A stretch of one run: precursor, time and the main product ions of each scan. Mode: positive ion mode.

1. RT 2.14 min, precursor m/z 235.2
144.0=42%
173.9=37%
183.9=55%
193.0=34%
198.9=81%
199.9=32%
200.9=100%
208.0=33%
218.9=37%
235.0=47%

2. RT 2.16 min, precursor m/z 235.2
109.1=35%
132.9=35%
135.0=35%
168.9=52%
182.9=37%
189.0=36%
194.9=66%
198.9=100%
200.9=49%
218.9=36%

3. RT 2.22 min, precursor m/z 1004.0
183.1=13%
274.1=9%
665.3=9%
737.6=9%
781.6=11%
831.5=11%
913.1=18%
925.7=9%
944.0=100%
945.0=21%

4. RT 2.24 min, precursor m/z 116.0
98.0=82%
111.0=100%

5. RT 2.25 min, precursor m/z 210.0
89.0=30%
98.0=75%
107.0=64%
116.0=48%
125.0=54%
134.0=85%
143.0=100%
159.0=34%
175.0=38%
177.0=38%

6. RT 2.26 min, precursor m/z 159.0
91.0=40%
98.0=35%
116.9=57%
125.0=36%
134.0=68%
134.5=36%
134.9=55%
135.0=38%
136.0=49%
143.0=100%

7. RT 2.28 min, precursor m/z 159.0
98.0=30%
98.5=31%
116.0=34%
127.5=34%
134.0=67%
134.9=100%
135.5=31%
138.9=48%
143.5=36%
157.0=31%

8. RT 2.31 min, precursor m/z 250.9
129.0=30%
136.9=29%
173.9=29%
180.9=40%
182.9=39%
199.9=29%
199.9=32%
214.9=45%
216.9=38%
234.9=100%

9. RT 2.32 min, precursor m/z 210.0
116.0=58%
122.9=45%
125.0=39%
134.0=80%
141.0=58%
143.0=100%
159.0=82%
162.0=28%
175.0=34%
177.0=84%

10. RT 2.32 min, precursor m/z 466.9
292.9=70%
310.9=50%
336.9=54%
341.8=49%
352.9=88%
361.8=51%
368.9=68%
370.9=78%
388.9=100%
397.9=49%

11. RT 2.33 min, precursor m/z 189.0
104.0=49%
110.9=42%
116.9=43%
128.9=43%
134.9=100%
140.1=38%
141.0=41%
153.0=41%
169.0=45%
175.0=39%

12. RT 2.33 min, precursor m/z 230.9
99.0=62%
111.5=62%
118.0=59%
132.9=67%
134.0=73%
181.1=60%
182.4=67%
184.0=63%
185.0=66%
212.9=100%

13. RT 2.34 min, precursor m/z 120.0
106.1=57%
116.9=100%
117.9=34%
118.0=16%

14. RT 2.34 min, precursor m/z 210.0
98.0=60%
116.0=59%
125.0=32%
134.0=100%
141.0=32%
143.0=78%
153.0=33%
155.0=47%
159.0=46%
177.0=41%

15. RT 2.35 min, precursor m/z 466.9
204.9=43%
292.9=63%
334.9=53%
349.9=52%
352.9=45%
355.8=42%
370.9=100%
388.9=41%
426.8=40%
433.9=43%

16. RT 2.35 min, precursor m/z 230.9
98.0=82%
134.0=96%
134.9=67%
138.9=46%
142.5=49%
146.9=54%
172.4=56%
200.9=100%
203.0=61%
212.9=87%

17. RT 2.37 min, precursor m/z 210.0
107.0=100%
116.0=56%
125.0=83%
127.9=42%
134.0=60%
134.9=55%
141.0=77%
143.0=63%
159.0=54%
173.0=52%

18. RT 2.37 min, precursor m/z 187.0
98.0=75%
100.0=59%
103.0=58%
134.0=64%
134.9=77%
135.0=84%
139.0=72%
143.5=65%
159.0=100%
177.0=74%

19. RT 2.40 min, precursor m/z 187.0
98.0=44%
99.0=56%
107.5=58%
127.0=54%
134.9=91%
143.0=47%
153.0=100%
157.0=43%
159.0=45%
177.0=49%

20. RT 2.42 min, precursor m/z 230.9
134.0=59%
168.9=100%
177.4=57%
178.9=53%
194.9=92%
200.9=55%
201.9=63%
210.9=54%
212.9=80%
225.0=60%

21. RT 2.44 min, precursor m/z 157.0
107.0=96%
116.0=75%
116.9=47%
120.9=39%
124.9=34%
125.0=50%
134.0=86%
134.5=43%
134.9=100%
143.0=50%

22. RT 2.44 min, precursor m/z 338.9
215.9=54%
251.5=56%
251.9=54%
261.9=54%
278.9=58%
280.9=100%
290.9=81%
303.9=76%
308.9=55%
336.9=92%

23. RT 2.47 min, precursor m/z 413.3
167.0=33%
262.4=33%
288.7=39%
308.0=33%
310.9=60%
316.9=58%
351.9=36%
352.9=39%
368.9=67%
370.9=100%

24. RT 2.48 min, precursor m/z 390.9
270.9=61%
292.4=58%
292.9=72%
294.9=100%
317.4=55%
327.2=52%
331.0=61%
339.9=51%
349.5=52%
354.9=69%

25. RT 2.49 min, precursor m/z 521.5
374.8=50%
397.4=46%
407.8=100%
417.3=48%
419.9=48%
431.3=52%
460.8=47%
464.2=48%
507.5=79%
521.3=52%

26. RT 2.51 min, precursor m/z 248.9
125.9=43%
155.9=56%
158.9=86%
177.9=54%
182.9=41%
194.9=62%
200.9=100%
201.4=67%
212.9=77%
248.9=50%

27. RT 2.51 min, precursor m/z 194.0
116.9=37%
129.0=31%
134.9=100%
137.0=25%
139.0=31%
141.0=43%
147.9=31%
165.0=30%
177.0=39%
182.9=29%

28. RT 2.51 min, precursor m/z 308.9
170.9=53%
176.9=57%
211.4=53%
237.9=55%
238.9=100%
251.9=56%
252.4=56%
252.9=80%
260.9=54%
308.9=66%

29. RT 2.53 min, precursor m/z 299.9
164.0=58%
186.9=58%
199.4=70%
212.9=100%
225.9=56%
232.9=59%
233.9=60%
239.9=61%
240.4=57%
281.4=56%

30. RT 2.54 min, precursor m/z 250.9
182.9=35%
194.9=36%
198.9=54%
200.9=41%
204.9=36%
211.0=38%
216.9=56%
218.9=38%
234.9=100%
238.9=83%

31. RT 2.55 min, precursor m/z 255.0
98.0=54%
158.9=58%
183.9=50%
198.9=100%
200.9=82%
216.9=53%
218.9=89%
220.9=50%
234.9=85%
237.0=71%

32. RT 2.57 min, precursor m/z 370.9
199.0=77%
232.9=86%
252.9=59%
270.4=57%
270.9=98%
292.9=58%
299.9=61%
317.4=59%
330.4=100%
350.9=69%

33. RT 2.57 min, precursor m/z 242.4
102.0=62%
161.0=61%
162.9=100%
170.1=61%
180.9=65%
185.9=76%
196.9=59%
212.9=69%
221.9=59%
230.9=71%

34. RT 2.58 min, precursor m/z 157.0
89.0=73%
98.0=50%
116.0=100%
116.9=72%
125.0=54%
134.9=43%
135.0=39%
143.0=60%
145.5=32%
153.0=37%

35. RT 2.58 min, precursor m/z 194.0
98.5=54%
116.9=44%
122.9=41%
134.0=47%
136.0=42%
139.0=36%
152.9=37%
159.0=100%
166.5=42%
176.9=46%

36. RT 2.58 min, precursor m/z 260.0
102.0=46%
117.0=32%
134.0=74%
195.4=34%
200.9=91%
207.4=36%
212.9=52%
218.9=41%
236.9=100%
257.9=33%

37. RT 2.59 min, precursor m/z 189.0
98.0=53%
98.0=52%
100.9=51%
123.0=99%
134.9=100%
151.0=50%
154.0=55%
159.0=54%
160.9=49%
166.9=58%

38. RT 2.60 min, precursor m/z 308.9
208.5=53%
217.4=61%
230.9=49%
232.9=47%
235.9=46%
236.9=46%
238.9=48%
290.9=60%
299.9=100%
301.9=52%

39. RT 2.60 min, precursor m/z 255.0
187.0=29%
198.9=56%
200.9=34%
219.9=29%
230.9=27%
230.9=29%
235.9=40%
237.0=100%
239.9=26%
254.9=27%

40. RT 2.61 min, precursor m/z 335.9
144.0=68%
206.9=52%
236.9=58%
259.3=57%
259.9=65%
260.9=58%
261.4=60%
269.9=100%
298.4=57%
310.9=53%

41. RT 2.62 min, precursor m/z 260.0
134.0=54%
143.0=49%
162.0=38%
195.9=42%
198.9=48%
200.9=100%
218.9=76%
219.9=56%
234.9=44%
236.9=58%

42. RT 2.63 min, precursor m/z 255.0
101.9=66%
155.9=48%
176.9=76%
198.9=91%
200.9=73%
212.9=64%
230.9=69%
231.4=54%
234.9=100%
236.9=58%

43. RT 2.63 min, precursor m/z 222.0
116.9=60%
119.0=41%
134.9=100%
136.9=44%
141.0=41%
144.4=46%
153.0=68%
157.9=39%
162.9=49%
204.9=40%

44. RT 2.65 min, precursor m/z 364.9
199.1=79%
206.6=64%
244.2=100%
265.9=70%
289.6=65%
299.4=67%
306.9=69%
321.3=66%
323.9=85%
339.9=86%

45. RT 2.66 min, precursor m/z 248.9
134.9=48%
146.0=57%
148.0=49%
155.0=57%
162.9=100%
182.9=52%
185.9=50%
192.4=54%
194.9=86%
199.0=51%

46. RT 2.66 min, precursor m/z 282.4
180.4=61%
194.9=100%
213.4=64%
224.9=80%
226.9=59%
230.9=60%
239.9=65%
260.9=59%
263.9=83%
269.4=59%

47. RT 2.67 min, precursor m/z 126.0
116.9=100%
120.1=95%

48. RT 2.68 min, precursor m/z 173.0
91.0=25%
116.0=40%
123.0=25%
127.0=26%
134.0=29%
134.9=38%
139.0=100%
143.0=35%
153.0=38%
157.0=97%

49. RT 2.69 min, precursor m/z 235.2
143.9=60%
163.0=65%
164.0=53%
185.9=52%
192.4=99%
200.9=100%
201.9=78%
216.9=79%
218.9=79%
234.9=76%

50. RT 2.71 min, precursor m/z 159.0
89.0=57%
99.0=34%
107.0=39%
116.9=47%
123.0=33%
125.0=34%
126.5=38%
134.0=100%
137.0=36%
143.0=52%

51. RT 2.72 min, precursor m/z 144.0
97.0=22%
98.0=35%
104.0=24%
104.0=34%
107.0=36%
107.0=28%
116.0=32%
125.0=39%
134.0=100%
134.5=23%

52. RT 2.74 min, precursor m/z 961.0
292.1=61%
678.0=58%
752.1=46%
793.4=100%
807.6=50%
818.1=64%
851.1=53%
867.8=46%
893.5=46%
959.3=70%

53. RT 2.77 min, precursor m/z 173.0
91.0=25%
116.0=50%
116.9=35%
125.0=62%
132.0=32%
134.0=54%
134.9=32%
139.0=81%
143.0=26%
157.0=100%

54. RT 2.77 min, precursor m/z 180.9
102.0=48%
121.1=40%
123.0=58%
134.9=100%
138.9=47%
139.0=44%
141.0=60%
153.0=62%
154.9=41%
177.0=39%

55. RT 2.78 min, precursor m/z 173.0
89.0=51%
107.0=50%
116.0=54%
132.0=50%
134.0=76%
134.9=43%
139.0=100%
143.0=58%
153.0=28%
157.0=47%

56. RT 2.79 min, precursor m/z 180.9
98.0=50%
114.0=51%
116.9=100%
123.0=50%
123.1=50%
134.5=46%
134.9=45%
141.0=94%
173.0=50%
178.0=54%

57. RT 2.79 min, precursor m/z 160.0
89.0=41%
101.0=35%
102.0=50%
121.9=43%
123.0=48%
126.0=44%
128.0=60%
134.9=100%
141.0=40%
153.0=87%

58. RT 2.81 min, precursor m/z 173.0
116.0=90%
116.5=25%
116.9=52%
125.0=68%
134.5=31%
134.9=32%
136.9=46%
139.0=88%
155.0=45%
157.0=100%

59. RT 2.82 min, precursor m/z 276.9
102.0=65%
116.9=63%
134.9=100%
153.0=42%
183.9=64%
189.9=42%
203.9=42%
235.0=57%
248.9=44%
257.9=43%

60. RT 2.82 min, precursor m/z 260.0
125.5=35%
134.0=64%
154.5=41%
181.9=35%
198.9=47%
200.9=47%
218.9=68%
237.0=100%
239.9=36%
255.0=45%

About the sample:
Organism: Homo sapiens
MS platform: maXis
Preparation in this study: Mucus samples analysed by UPLC-MS/MS on a maXis QTOF instrument.
Material: sinus mucus
Data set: CF sinusitis samples
Tags: cystic fibrosis, sinusitis, sputum
